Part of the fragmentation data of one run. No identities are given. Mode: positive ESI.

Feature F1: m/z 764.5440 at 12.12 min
764.5447:100
752.9645:2
741.1574:2
679.4673:3
612.9317:2
525.8627:3
505.3501:3
496.8470:3
496.3406:4
467.8219:4
467.3203:5
447.2979:2
438.8018:4
438.3032:6
409.7737:5
380.2512:4
379.2521:2
371.2513:4
351.2261:3
244.1742:3
186.1238:5
117.0920:2

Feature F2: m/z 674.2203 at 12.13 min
674.2177:100
660.7571:12
645.4147:13
615.1028:12
603.4195:20
489.3535:21
473.3125:13
468.8057:11
468.2936:12
455.3196:14
445.3300:13
430.9948:12
424.7813:12
424.2816:12
416.2815:12
395.2951:12
391.2699:14
381.7439:14
373.2345:17
230.1540:12
224.1408:11
211.1411:15

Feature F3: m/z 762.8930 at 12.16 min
759.0010:30
737.5252:49
679.4854:35
669.4644:35
612.9363:34
554.8907:48
525.3542:34
516.3741:29
496.3477:83
467.8319:64
467.3277:69
447.3059:50
438.3022:100
409.2780:38
380.2556:45
371.2490:92
322.2075:38
313.2148:41
273.1938:36
197.1191:46
175.1396:49
117.0917:43

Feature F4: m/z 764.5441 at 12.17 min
764.5439:100
679.4766:2
632.4453:2
621.4376:2
563.3944:2
554.8661:2
554.3842:2
525.3631:3
505.3416:2
496.3442:2
467.8264:2
467.3149:4
447.3060:3
438.2966:2
410.2784:3
409.7773:2
409.2791:3
389.2635:2
380.2584:2
351.2324:3
215.1543:3
117.0931:2

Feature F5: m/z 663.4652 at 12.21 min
663.4590:100
661.4532:39
660.0262:26
659.0970:30
648.4835:29
627.5350:32
620.4109:29
577.3752:26
569.4017:27
511.3432:46
493.9969:30
487.2290:31
482.3354:28
449.2819:28
424.2854:29
408.2528:27
396.6517:29
366.2487:32
226.9572:26
221.0058:28
193.0140:27
108.0908:25

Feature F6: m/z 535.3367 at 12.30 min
535.3359:100
532.4000:10
467.1232:10
392.9933:10
387.0806:11
375.2357:10
301.2156:28
276.9135:10
268.0276:11
255.0687:11
253.0914:11
246.1565:10
237.0261:10
227.1505:10
227.1025:10
221.0084:10
211.8866:9
184.8867:9
180.9858:9
172.0356:10
163.0026:10
90.9819:16

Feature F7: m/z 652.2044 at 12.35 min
652.2028:100
649.3124:18
563.3823:14
527.3657:13
522.7103:14
519.3387:14
489.3474:14
460.3332:14
439.7748:15
438.7998:18
410.7782:13
391.2569:17
374.7310:15
351.9110:17
326.1106:13
317.1655:14
300.1994:15
246.0782:15
210.9990:13
175.1306:14
107.9727:17
100.0866:14

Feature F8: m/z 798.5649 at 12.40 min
798.5608:100
781.5612:9
780.3001:10
771.5563:9
721.9697:10
717.2342:9
694.8641:9
668.8066:11
634.9316:14
633.4279:8
605.9099:8
547.3753:9
541.3209:8
473.1135:8
467.8271:10
467.3155:9
466.2976:8
460.3070:9
351.2250:9
215.1571:8
176.1401:9
157.1282:9

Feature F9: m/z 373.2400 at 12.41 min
371.2208:25
371.1760:15
329.2577:21
328.2439:35
328.1605:13
327.3004:14
327.2351:100
326.9408:13
326.0715:18
325.2152:29
277.8108:14
259.0977:23
213.0371:12
207.0273:16
203.0364:16
178.9926:14
175.1209:15
173.1090:13
173.0174:16
158.9993:15
139.1131:11
90.9781:17

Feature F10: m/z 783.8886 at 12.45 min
783.8881:100
780.2830:8
765.5102:8
764.8470:8
764.6304:8
739.7744:9
723.2465:8
710.4724:9
693.2664:9
641.4481:7
632.6772:8
583.4113:8
554.3674:11
467.8440:8
467.3171:10
448.2945:8
438.7974:9
438.2878:10
409.2706:17
380.2536:7
267.1845:7
228.8187:9

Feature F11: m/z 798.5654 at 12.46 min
798.5629:100
774.1313:8
766.2639:8
758.5353:9
758.0262:11
721.9960:8
720.9815:8
632.9573:8
607.4201:8
576.8809:8
574.3971:8
563.3785:7
505.3350:11
496.3260:7
489.8415:8
468.8206:7
409.2599:8
295.7139:7
251.0706:9
206.1466:8
158.9714:13
156.1044:7

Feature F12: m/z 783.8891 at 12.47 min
783.8878:100
764.5260:6
747.2767:6
739.5311:8
695.9700:7
611.4026:6
554.8764:10
525.3525:6
467.3240:8
439.1948:5
438.3073:7
409.2837:8
389.2533:8
380.7577:7
379.2386:6
351.2279:5
344.2295:7
343.2417:6
342.2296:6
322.7192:6
115.0782:9
87.0468:5

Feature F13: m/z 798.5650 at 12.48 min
798.5609:100
787.5467:7
729.7247:8
641.9416:10
634.4436:8
518.8532:13
518.4141:8
505.3395:10
490.3167:7
489.8458:7
467.3266:7
431.2833:8
402.2739:8
380.7577:7
327.2419:7
294.9760:7
244.1792:7
186.1296:9
179.1181:7
175.0415:8
174.0750:7
118.0962:7

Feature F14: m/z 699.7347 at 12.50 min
699.7340:100
679.8340:15
650.4274:14
642.7791:16
540.2582:21
525.8739:19
524.3706:16
505.8187:15
495.2513:17
490.3277:23
489.3214:15
464.9258:16
461.3077:16
447.8030:14
438.3025:14
431.9474:17
424.2785:18
380.2638:16
337.1483:16
310.8423:16
221.1649:15
175.1397:18

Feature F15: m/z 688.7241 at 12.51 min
688.7254:100
685.8184:12
651.9391:13
621.4252:11
591.4015:11
583.9109:11
569.3766:11
566.0891:15
526.8454:12
512.1920:11
482.3867:13
450.2885:11
446.2982:12
424.2803:22
293.1901:12
264.9993:12
221.0082:11
175.0576:13
158.9695:11
158.1006:15
135.1046:13
95.0870:11

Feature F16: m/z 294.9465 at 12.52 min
293.2124:9
249.9605:6
247.9738:11
231.9673:8
231.1255:5
229.9610:11
227.9180:7
211.9510:10
172.0913:6
167.9816:7
164.1663:6
158.9667:10
151.9942:6
148.0932:6
147.0860:6
135.9740:6
133.9778:12
119.9574:10
118.9709:8
117.9625:89
116.9911:6
115.9664:100

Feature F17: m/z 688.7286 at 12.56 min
688.7305:100
666.1419:17
657.9749:15
629.4224:17
571.3992:20
562.3828:16
547.8845:18
540.8637:21
519.7421:15
515.1837:18
496.8303:16
449.3061:19
438.7832:19
432.2739:16
410.2586:16
403.2463:18
363.2106:18
338.2224:17
322.1950:17
281.1839:16
155.0657:16
151.0959:19

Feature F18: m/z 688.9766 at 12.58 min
688.9742:100
687.1746:12
686.8281:13
684.5740:13
663.4605:12
641.4557:11
628.9059:11
518.3783:14
516.3796:12
488.6941:12
418.0176:12
410.2720:12
371.7618:12
351.2286:11
291.0357:12
283.1035:15
249.1217:11
239.1483:11
210.1334:12
175.1416:14
148.9870:14
90.9741:13

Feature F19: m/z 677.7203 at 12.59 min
677.7235:100
675.6465:20
674.2022:16
662.9583:25
642.2595:24
641.4687:17
612.9279:15
522.6826:17
511.3511:15
446.2858:15
441.2348:17
423.2691:15
416.2798:16
410.2703:15
409.7632:16
409.2791:26
406.9230:18
380.2539:15
377.2208:17
365.2666:20
233.0878:15
173.1138:16

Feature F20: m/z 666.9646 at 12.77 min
666.9658:100
661.8340:13
633.0436:14
628.4254:21
626.4236:15
594.4271:17
584.3836:13
547.3698:12
473.9708:15
447.2943:14
447.2228:12
438.8000:14
438.2921:15
429.1796:13
416.9417:13
374.0195:13
366.7389:15
330.2559:13
326.1287:12
323.2272:13
291.9694:13
158.9673:25

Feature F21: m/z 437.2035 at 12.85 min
437.2031:100
435.3420:22
422.1747:14
395.3023:14
333.1818:14
327.3975:15
327.2390:25
326.2152:15
325.2177:18
301.1788:16
255.0652:41
249.1128:16
223.0138:17
215.0614:16
210.2318:15
184.9846:16
181.1116:15
162.9995:57
148.9655:14
135.0308:20
135.0031:28
121.0639:17

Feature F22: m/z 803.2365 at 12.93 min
803.2370:100
762.2693:10
761.7480:13
725.2322:13
719.5204:11
714.4901:9
699.4943:10
679.4760:11
555.3843:11
554.3868:11
497.8336:11
467.8317:11
429.1751:10
420.8228:9
419.0914:9
350.2904:13
322.1555:10
294.9456:9
269.0859:13
172.1370:12
116.0656:10
99.0827:14

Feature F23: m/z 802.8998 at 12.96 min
802.8987:100
798.9016:9
794.2559:10
770.9875:11
747.8748:10
727.4980:9
670.4579:9
640.9298:10
612.4405:9
554.8874:10
554.3848:15
531.3167:10
525.8732:14
496.3452:18
438.2955:9
437.3055:9
415.1771:9
351.2287:10
207.0210:9
186.1298:9
158.9414:10
157.1096:11

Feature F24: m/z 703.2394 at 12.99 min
703.2394:100
688.4609:21
668.4738:22
642.4418:20
599.3959:29
574.8643:20
534.3740:23
528.7090:23
484.8308:20
475.3017:20
431.7783:23
421.3211:23
407.2646:22
380.2584:23
374.7312:36
234.1273:22
206.1443:20
158.9668:21
157.1273:21
157.0999:27
133.0903:22
90.9762:20

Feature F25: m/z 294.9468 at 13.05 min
254.2913:13
229.9588:14
213.9447:14
211.0799:7
171.1085:9
167.9609:8
158.9655:13
156.9977:9
148.9654:8
140.9880:7
135.9679:9
133.9777:32
130.9523:7
127.0529:9
119.9588:21
118.0813:9
117.9620:39
116.9691:7
115.9673:100
100.9576:8
95.0889:11
90.9796:15

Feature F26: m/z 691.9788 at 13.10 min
691.9836:100
688.9764:39
687.1357:36
670.4818:62
655.9752:45
641.4359:53
613.9374:56
613.4302:48
612.9252:37
606.4095:51
525.3743:49
474.3297:37
467.8187:48
421.2797:45
416.2758:39
415.9450:40
415.2706:39
411.9351:37
374.2614:37
373.2599:37
275.1472:38
240.1639:41

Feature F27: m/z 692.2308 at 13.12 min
692.2253:100
688.7590:12
642.7701:15
606.4116:11
605.9313:11
583.8943:12
554.8844:11
553.5319:11
547.3985:12
510.3409:13
508.6761:17
505.3514:13
489.8211:11
482.9902:15
454.6533:11
435.2888:12
406.2787:12
403.7621:12
394.2478:12
337.2109:11
266.1823:13
180.1151:14

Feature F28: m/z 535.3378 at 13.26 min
535.3364:100
468.3962:8
399.2569:8
399.0583:11
373.2346:8
365.2372:8
356.2660:8
349.1351:9
343.2281:8
330.2310:8
312.1727:9
301.2169:12
277.0759:9
261.8571:8
230.0753:8
221.0086:9
213.0198:8
205.0584:12
183.0431:9
163.0001:8
158.9695:9
109.0249:8

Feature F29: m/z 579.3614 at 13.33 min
579.3623:100
507.3307:11
475.1180:9
427.2622:11
424.2801:9
374.2509:9
373.2430:11
369.9817:13
343.2028:13
339.1624:9
327.2312:24
295.0275:9
278.2102:9
229.1590:9
219.0648:11
187.8097:10
184.9843:10
175.0391:17
164.0955:9
158.9641:9
149.0210:10
114.0973:11

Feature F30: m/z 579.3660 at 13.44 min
579.3668:100
576.4415:6
533.3690:7
508.0090:8
493.2390:7
481.2406:7
445.0700:8
401.1386:8
373.2426:12
328.2584:8
327.2400:13
310.0867:7
306.0219:6
286.8534:6
275.0251:7
255.0669:7
245.0915:6
243.0913:7
221.0089:6
216.9288:7
174.9977:8
132.9990:10

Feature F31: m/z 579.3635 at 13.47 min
579.3643:100
472.3105:11
466.1354:11
430.1564:11
418.1281:11
399.1255:13
391.1864:13
373.2392:14
366.1264:11
363.1427:16
328.2326:13
327.2352:14
318.1118:15
309.1275:11
289.0421:22
245.1749:13
243.1062:12
221.0090:14
217.9102:11
182.8950:10
170.0544:12
162.9949:11

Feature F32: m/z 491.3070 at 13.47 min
491.3075:100
489.3076:13
476.2980:10
421.1702:10
375.2510:11
354.9872:10
345.2712:11
344.8133:10
335.0894:10
288.1640:12
287.1592:11
285.8133:13
282.1550:10
268.0991:12
245.0784:13
223.1593:10
221.0172:14
218.0922:12
163.0051:10
135.0053:11
114.0954:11
109.0704:14

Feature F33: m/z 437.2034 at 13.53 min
437.2022:100
435.3319:22
421.1666:16
373.2405:11
346.1736:11
331.2434:14
327.2413:18
324.0968:11
315.2466:14
313.1852:10
309.1130:11
255.0660:12
203.0706:14
203.0313:13
201.0417:10
190.9069:12
178.9884:11
159.0898:10
148.9850:11
146.9899:12
109.1038:13
90.9744:11

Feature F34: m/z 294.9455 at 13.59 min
278.1718:9
233.9599:11
231.9649:9
229.9639:12
215.9454:8
213.9444:11
211.9540:10
170.0750:9
158.9649:9
158.0232:8
148.9656:8
147.9577:8
146.0175:11
119.9588:23
117.9613:69
116.9714:18
115.9670:100
112.1185:10
100.1303:8
93.0720:10
90.9761:8
45.9044:11

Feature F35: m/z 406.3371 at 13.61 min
406.3342:68
404.2291:68
361.1880:71
360.3354:76
337.1375:100
333.2866:75
326.0317:65
316.2316:85
295.1541:68
275.9581:68
269.7159:72
269.0404:75
241.0447:75
235.1388:76
221.0703:91
217.2122:76
217.0863:64
198.1625:77
193.0108:71
191.7975:69
191.1841:81
191.0329:79

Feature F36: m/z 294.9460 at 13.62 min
254.2923:16
231.9612:10
229.9620:16
216.0975:10
215.9397:11
213.9456:10
196.2140:9
168.0254:9
158.9692:12
147.9650:9
137.9665:10
134.0945:10
133.9759:28
119.9579:18
117.9807:14
117.9629:72
116.9711:26
115.9852:13
115.9659:100
104.0511:10
97.9561:11
90.9800:14

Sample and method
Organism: Mus musculus
MS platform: maXis
Treatment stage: Treatment
Time: day of treatment: d5
Method: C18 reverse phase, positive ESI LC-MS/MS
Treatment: 2FL in drinking water
Material: feces
Repository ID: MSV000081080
